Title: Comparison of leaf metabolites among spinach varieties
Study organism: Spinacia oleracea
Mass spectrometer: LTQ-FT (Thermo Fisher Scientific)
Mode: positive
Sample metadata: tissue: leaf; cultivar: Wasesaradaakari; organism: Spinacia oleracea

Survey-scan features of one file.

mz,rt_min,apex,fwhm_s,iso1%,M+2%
1181.775,54.40,8.7e3,23,185,-
1214.782,54.40,7.7e3,69,95,-
729.538,54.40,5.1e3,17,-,-
595.472,54.40,3.8e3,14,-,-
792.594,54.40,3.8e3,45,-,-
786.520,54.40,3.2e3,10,-,-
335.258,54.44,4.2e3,21,-,-
1154.560,54.44,3.2e3,21,-,-
1383.809,54.47,2.0e4,37,93,-
1132.739,54.47,1.7e4,41,76,27
792.528,54.47,1.6e4,41,47,-
188.019,54.47,6.2e3,23,-,-
793.549,54.47,6.1e3,37,-,-
775.503,54.47,3.9e3,27,-,-
396.271,54.47,3.9e3,23,-,-
605.249,54.47,3.1e3,19,-,-
700.599,54.47,2.6e3,15,-,-
797.518,54.51,1.9e4,51,60,27
793.583,54.51,5.5e3,23,-,-
396.283,54.51,5.0e3,17,-,-
863.566,54.51,3.0e3,23,-,-
470.357,54.54,4.3e3,19,-,-
394.317,54.61,5.0e3,17,-,-
188.021,54.61,3.3e3,21,-,-
304.636,54.61,3.1e3,28,-,-
926.586,54.65,1.4e4,25,59,-
608.268,54.65,4.7e3,13,-,-
810.884,54.65,2.0e3,17,-,-
382.029,54.68,1.1e4,32,-,-
1287.172,54.68,1.0e4,26,49,-
806.542,54.68,8.0e3,40,61,-
553.262,54.68,6.9e3,11,-,-
820.558,54.68,5.5e3,22,-,-
117.590,54.68,4.6e3,26,-,-
117.589,54.68,2.0e3,21,-,-
266.232,54.72,9.1e3,19,-,-
1123.614,54.72,8.9e3,32,-,-
402.811,54.72,7.6e3,19,-,-
1123.745,54.72,3.1e3,21,-,-
1106.671,54.76,1.0e4,34,-,-
1122.645,54.76,6.9e3,25,-,-
811.497,54.76,4.1e3,19,-,-
742.538,54.79,6.7e3,17,-,-
811.920,54.79,6.2e3,21,-,-
522.436,54.83,3.6e4,15,25,-
536.452,54.83,1.7e4,15,-,-
750.522,54.83,1.0e4,28,-,-
683.576,54.83,9.7e3,17,-,-
1115.732,54.83,6.0e3,28,-,-
610.211,54.83,4.1e3,28,-,-
236.186,54.83,3.7e3,19,-,-
813.452,54.83,3.6e3,26,-,-
589.244,54.83,3.3e3,28,-,-
1038.486,54.86,9.2e3,19,83,81
235.165,54.86,5.9e3,13,-,-
280.248,54.90,4.1e3,26,-,-
1286.168,54.93,1.0e4,19,-,-
740.523,54.93,8.3e3,28,-,-
380.038,54.97,5.7e3,27,-,-
236.179,54.97,4.0e3,49,-,-
188.019,55.04,1.4e4,10,-,-
377.037,55.04,1.1e4,12,-,-
189.018,55.04,8.0e3,34,-,-
304.637,55.04,6.5e3,14,-,-
377.032,55.04,5.6e3,18,-,-
379.031,55.04,4.0e3,18,-,-
235.161,55.04,2.7e3,10,-,-
541.282,55.07,3.7e4,30,-,-
810.399,55.07,2.2e4,12,-,-
380.028,55.07,8.6e3,14,-,-
539.616,55.07,7.2e3,14,-,-
188.017,55.07,6.7e3,27,-,-
208.039,55.07,5.4e3,18,-,-
394.332,55.07,5.3e3,14,-,-
553.596,55.11,2.9e4,36,-,-
810.936,55.11,1.2e4,18,-,-
540.934,55.11,8.1e3,18,-,-
1080.888,55.11,7.6e3,37,-,-
852.894,55.11,4.8e3,14,-,-
117.590,55.11,4.5e3,14,-,-
540.629,55.11,4.1e3,12,-,-
611.299,55.11,3.9e3,16,-,-
304.637,55.21,7.4e3,12,-,-
609.242,55.21,5.7e3,20,-,-
188.019,55.24,1.4e4,14,-,-
610.268,55.24,1.1e4,36,-,-
189.018,55.27,1.4e4,40,-,-
376.023,55.27,9.5e3,36,-,-
1080.222,55.27,4.2e3,18,131,-
551.352,55.31,8.2e3,75,55,-
1361.264,55.34,6.0e3,19,-,-
541.269,55.34,4.1e3,33,-,-
235.174,55.34,3.5e3,28,-,-
540.962,55.34,2.2e3,27,-,-
810.399,55.37,3.1e4,8,-,-
1116.058,55.37,6.0e3,58,-,-
984.314,55.37,5.9e3,12,-,-
269.814,55.41,4.8e3,12,-,-
570.311,55.41,2.5e3,17,-,-
308.001,55.44,2.4e4,21,-,-
553.247,55.47,3.0e3,26,-,-
237.187,55.50,3.9e3,9,-,-
311.995,55.53,7.3e3,17,-,-
405.460,55.53,5.8e3,45,-,-
377.035,55.56,5.7e3,28,-,-
562.837,55.56,5.6e3,11,-,-
811.939,55.56,4.8e3,9,-,-
117.591,55.56,3.3e3,11,-,-
117.590,55.56,2.6e3,26,-,-
188.019,55.59,1.3e4,32,-,-
405.216,55.59,3.3e3,13,-,-
1114.594,55.59,1.9e3,13,-,-
844.459,55.65,4.9e3,27,-,-
405.466,55.65,3.2e3,20,-,-
311.995,55.68,7.6e3,7,-,-
189.020,55.68,4.9e3,47,-,-
819.417,55.68,4.8e3,42,-,-
309.004,55.68,4.1e3,15,-,-
359.744,55.71,4.7e3,31,-,-
625.276,55.74,6.4e3,31,-,-
311.001,55.74,5.0e3,44,-,-
117.590,55.74,4.5e3,38,-,-
611.271,55.74,4.2e3,15,-,-
405.210,55.77,7.1e3,38,-,-
1253.535,55.80,4.1e3,35,-,-
309.998,55.83,2.7e4,33,-,-
829.892,55.83,9.8e3,37,-,-
269.813,55.83,4.9e3,18,-,-
394.314,55.83,4.2e3,18,-,-
553.262,55.86,3.2e4,29,-,-
570.325,55.86,2.4e4,67,-,-
188.019,55.86,1.5e4,24,-,-
610.268,55.86,1.2e4,57,-,-
547.935,55.86,9.2e3,27,-,-
304.637,55.86,7.2e3,33,-,-
920.494,55.86,3.5e3,17,-,-
379.031,55.86,3.4e3,60,-,-
188.020,55.89,1.2e4,18,-,-
1101.732,55.89,3.8e3,26,-,-
359.746,55.92,4.9e3,37,-,-
641.272,55.92,4.8e3,20,-,-
188.020,55.95,1.1e4,15,-,-
757.063,55.95,3.4e3,15,-,-
1115.556,55.99,9.1e3,62,-,-
235.185,55.99,2.6e3,20,-,-
405.453,56.02,4.7e3,33,-,-
378.041,56.05,3.9e4,7,-,-
304.643,56.05,1.1e4,29,-,-
117.590,56.05,6.9e3,17,-,-
376.050,56.05,5.4e3,29,-,-
811.940,56.05,3.1e3,18,-,-
308.001,56.08,3.9e4,40,14,74
381.036,56.08,3.2e4,57,-,-
541.284,56.08,2.7e4,7,-,-
810.434,56.08,2.6e4,13,-,-
189.018,56.08,1.6e4,18,-,-
376.023,56.08,1.0e4,7,-,-
378.020,56.08,6.8e3,70,-,-
541.616,56.08,6.8e3,24,-,-
609.311,56.08,6.4e3,38,-,-
611.299,56.08,3.8e3,18,-,-
811.349,56.08,3.3e3,42,-,-
188.020,56.11,1.4e4,15,-,-
571.329,56.11,8.1e3,49,-,-
304.637,56.11,7.0e3,20,-,-
376.052,56.11,1.9e3,11,-,-
548.270,56.14,5.8e3,16,-,-
1185.651,56.14,3.8e3,26,-,-
380.018,56.14,1.9e3,13,-,-
189.018,56.20,9.7e3,28,-,-
625.277,56.20,4.7e3,27,-,-
1219.565,56.26,5.8e3,31,-,-
269.814,56.29,6.1e3,31,-,-
1253.536,56.29,4.7e3,33,-,-
379.032,56.29,2.9e3,20,-,-
394.329,56.32,6.9e3,13,-,-
405.461,56.32,6.0e3,22,-,-
1080.886,56.32,6.0e3,7,-,-
236.179,56.32,3.7e3,26,-,-
611.271,56.32,3.4e3,26,-,-
188.019,56.35,1.3e4,29,-,-
304.637,56.35,7.8e3,24,-,-
378.020,56.35,5.8e3,17,-,-
309.998,56.38,2.5e4,13,24,-
117.590,56.38,5.4e3,22,-,-
539.624,56.41,6.9e3,13,-,-
562.838,56.41,4.9e3,28,-,-
812.921,56.41,3.8e3,28,-,-
382.039,56.41,3.1e3,11,-,-
376.023,56.45,7.9e3,18,-,-
309.004,56.45,6.0e3,31,-,-
811.350,56.45,3.5e3,9,-,-
1080.553,56.57,6.0e3,53,-,-
379.045,56.57,5.2e3,11,-,-
308.001,56.60,3.5e4,39,-,-
309.998,56.60,2.5e4,11,-,-
811.901,56.60,4.8e3,20,-,-
305.143,56.60,4.3e3,16,-,-
920.496,56.60,2.5e3,9,-,-
189.018,56.63,1.0e4,16,-,-
1254.539,56.63,3.9e3,13,-,-
236.184,56.66,3.3e4,13,-,-
1361.264,56.69,7.0e3,27,-,-
810.467,56.72,3.2e3,22,-,-
611.299,56.72,2.8e3,18,-,-
190.017,56.78,4.1e3,22,-,-
307.994,56.78,2.2e3,11,-,-
405.461,56.81,6.8e3,15,-,-
304.637,56.84,9.0e3,11,-,-
376.023,56.84,7.2e3,20,-,-
540.934,56.87,5.4e3,51,-,-
